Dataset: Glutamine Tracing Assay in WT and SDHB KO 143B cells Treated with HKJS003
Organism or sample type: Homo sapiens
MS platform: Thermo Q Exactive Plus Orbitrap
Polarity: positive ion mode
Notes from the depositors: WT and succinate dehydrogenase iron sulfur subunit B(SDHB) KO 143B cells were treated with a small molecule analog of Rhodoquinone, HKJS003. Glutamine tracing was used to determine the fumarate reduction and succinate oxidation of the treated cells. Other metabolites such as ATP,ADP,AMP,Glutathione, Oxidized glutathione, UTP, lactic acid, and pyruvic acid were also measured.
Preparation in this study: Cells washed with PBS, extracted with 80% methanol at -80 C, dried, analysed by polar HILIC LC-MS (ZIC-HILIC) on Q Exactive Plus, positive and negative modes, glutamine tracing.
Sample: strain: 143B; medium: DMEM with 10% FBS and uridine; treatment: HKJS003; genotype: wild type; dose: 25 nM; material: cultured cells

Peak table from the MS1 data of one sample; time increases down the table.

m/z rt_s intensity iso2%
75.103 550 3.6e4 -
708.511 550 3.4e4 -
101.060 550 3.1e4 -
652.054 551 9.7e4 -
757.089 551 6.5e4 -
72.045 551 4.2e4 -
113.048 551 3.8e4 -
99.100 551 3.3e4 -
166.046 551 3.2e4 -
74.077 551 3.0e4 -
74.095 553 1.3e5 -
426.991 553 6.2e4 -
97.065 553 5.6e4 -
646.044 553 5.2e4 -
118.082 553 4.8e4 -
288.147 554 1.4e5 -
260.053 554 1.3e5 -
632.073 554 6.4e4 -
156.133 554 4.2e4 -
179.049 554 3.8e4 -
420.332 554 3.8e4 -
200.165 554 3.8e4 -
185.184 554 3.5e4 -
170.154 554 3.3e4 -
138.066 554 3.3e4 -
131.165 554 3.2e4 -
376.053 556 8.6e4 -
653.052 556 6.9e4 -
283.130 556 5.7e4 -
130.164 556 5.5e4 -
398.035 556 3.7e4 -
165.071 556 3.3e4 -
214.969 557 1.2e5 -
276.119 557 6.2e4 -
262.103 557 5.6e4 -
261.078 557 4.9e4 -
231.098 559 1.6e5 -
303.178 559 1.1e5 -
198.017 559 4.3e4 -
157.074 559 4.2e4 -
275.171 560 2.2e5 -
222.029 560 1.7e5 -
241.031 560 1.3e5 -
335.090 560 1.0e5 -
191.066 560 5.7e4 -
256.068 560 5.0e4 -
118.091 560 4.2e4 -
128.082 560 3.8e4 -
158.137 560 3.7e4 -
313.321 560 3.5e4 -
117.139 560 3.2e4 -
280.150 562 2.5e5 -
196.010 562 2.1e5 -
147.169 562 1.3e5 -
283.153 562 1.2e5 -
259.129 562 1.0e5 -
281.153 562 8.1e4 -
190.993 562 6.6e4 -
402.136 562 4.8e4 -
365.105 562 4.7e4 -
436.075 562 4.3e4 -
235.093 562 3.9e4 -
280.163 562 3.8e4 -
165.102 562 3.5e4 -
237.024 562 3.5e4 -
115.964 562 3.0e4 -
570.458 562 2.9e4 -
304.138 563 3.2e5 -
112.112 563 1.6e5 -
315.095 563 1.5e5 -
336.087 563 7.5e4 -
482.188 563 7.2e4 -
320.112 563 6.3e4 -
302.132 563 6.0e4 -
347.167 563 5.3e4 -
217.992 563 5.1e4 -
346.047 563 3.7e4 -
250.051 565 3.1e5 -
321.103 565 1.4e5 -
284.172 565 1.1e5 -
176.069 565 9.3e4 -
278.136 565 7.9e4 -
106.053 565 7.6e4 -
326.120 565 7.4e4 -
89.108 565 6.3e4 -
139.988 565 4.7e4 -
305.981 565 4.4e4 -
268.030 565 3.8e4 -
204.135 566 2.8e5 -
156.991 566 2.5e5 -
282.182 566 8.0e4 -
312.178 566 7.6e4 -
178.059 566 7.2e4 -
279.686 566 5.5e4 -
123.117 566 4.3e4 -
124.059 566 3.2e4 -
225.173 567 3.3e5 -
330.073 567 2.1e5 -
274.990 567 1.1e5 -
158.986 567 1.1e5 -
253.009 567 9.4e4 -
203.223 567 9.3e4 -
119.085 567 5.6e4 -
310.189 567 5.0e4 -
198.051 567 3.7e4 -
220.133 567 3.5e4 -
200.128 567 2.7e4 -
128.954 569 3.3e5 -
129.139 569 3.1e5 -
289.162 569 1.8e5 -
144.928 569 8.1e4 -
180.045 569 4.2e4 -
183.169 569 3.8e4 -
333.300 569 2.9e4 -
122.007 570 9.2e4 -
120.973 570 5.5e4 -
141.066 570 2.8e4 -
261.156 572 1.4e5 -
268.103 572 4.1e4 -
167.013 572 4.0e4 -
183.006 573 8.9e4 -
305.001 573 6.3e4 -
158.081 573 5.2e4 -
379.038 573 5.0e4 -
325.056 573 4.3e4 -
126.078 573 4.1e4 -
107.071 573 3.5e4 -
149.060 573 3.1e4 -
283.019 575 2.5e5 -
267.039 575 1.5e5 -
261.031 575 1.4e5 -
178.993 575 8.9e4 -
380.132 575 7.2e4 -
130.164 575 5.4e4 -
222.112 575 5.4e4 -
286.071 575 4.6e4 -
248.088 575 4.1e4 -
211.169 575 3.8e4 -
436.342 575 3.2e4 -
152.068 575 3.2e4 -
357.056 576 2.0e5 -
263.124 576 1.4e5 -
209.059 576 6.9e4 -
326.014 576 6.0e4 -
106.052 576 4.7e4 -
144.175 576 3.9e4 -
262.104 576 3.9e4 -
97.065 576 3.7e4 -
107.079 576 3.2e4 -
211.133 576 3.0e4 -
283.227 576 3.0e4 -
110.097 576 2.5e4 -
109.029 578 1.9e5 -
338.076 578 9.1e4 -
178.159 578 3.8e4 -
186.197 578 2.7e4 -
168.978 578 2.7e4 -
89.073 578 2.5e4 -
267.065 579 2.3e5 -
321.018 579 1.6e5 -
279.992 579 1.3e5 -
501.062 579 7.3e4 -
246.054 579 5.9e4 -
400.949 579 5.0e4 -
194.154 579 3.1e4 -
378.967 580 9.0e4 -
377.969 580 7.7e4 -
235.005 580 5.6e4 -
130.154 580 5.6e4 -
474.949 580 4.8e4 -
142.142 580 3.7e4 -
108.058 580 3.5e4 -
138.066 580 3.4e4 -
399.952 580 3.4e4 -
322.016 582 2.4e5 -
131.118 582 2.3e5 -
280.990 582 2.2e5 -
376.971 582 1.9e5 -
116.053 582 4.5e4 -
315.103 582 4.1e4 -
324.014 582 3.7e4 -
440.998 582 3.7e4 -
200.128 582 3.5e4 -
192.987 582 3.2e4 -
185.184 582 3.1e4 -
436.867 582 3.0e4 -
99.100 582 3.0e4 -
262.140 583 2.2e5 -
304.162 583 1.0e5 -
398.954 583 9.7e4 -
234.185 583 4.3e4 -
282.987 583 3.8e4 -
418.843 583 3.7e4 -
127.123 583 3.2e4 -
220.133 583 3.1e4 -
243.027 585 2.1e5 -
306.095 585 1.0e5 -
379.916 585 5.7e4 -
335.932 585 3.8e4 -
88.079 585 3.4e4 -
